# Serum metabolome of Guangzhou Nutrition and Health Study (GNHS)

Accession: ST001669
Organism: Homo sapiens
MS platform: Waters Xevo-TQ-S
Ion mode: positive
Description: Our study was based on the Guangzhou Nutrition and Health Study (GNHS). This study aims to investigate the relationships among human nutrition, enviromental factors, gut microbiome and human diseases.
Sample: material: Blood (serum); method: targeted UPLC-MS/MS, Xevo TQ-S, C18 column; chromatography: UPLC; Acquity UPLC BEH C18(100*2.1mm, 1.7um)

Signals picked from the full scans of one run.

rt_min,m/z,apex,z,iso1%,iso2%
11.48,559.200,2.9e4,-,-,-
11.49,561.200,5.9e6,-,-,-
11.49,563.200,2.0e5,-,-,-
11.53,479.300,2.7e3,-,-,-
11.60,559.200,3.4e3,-,-,-
11.64,479.300,4.1e3,-,-,-
11.68,561.200,4.2e4,-,-,-
11.71,535.200,1.3e4,-,-,-
11.74,538.200,2.1e4,-,-,-
11.75,563.200,2.0e6,-,-,-
11.81,535.200,4.0e3,-,-,-
11.85,538.200,1.6e4,-,-,-
12.03,538.200,3.7e3,-,-,-
12.08,538.200,5.3e3,-,-,-
12.13,538.200,9.0e3,-,-,-
12.43,538.200,5.2e3,-,-,-
12.47,561.200,6.7e3,-,-,-
12.59,538.200,8.6e3,-,-,-
12.87,507.200,6.4e3,-,-,-
12.90,538.200,4.7e3,-,-,-
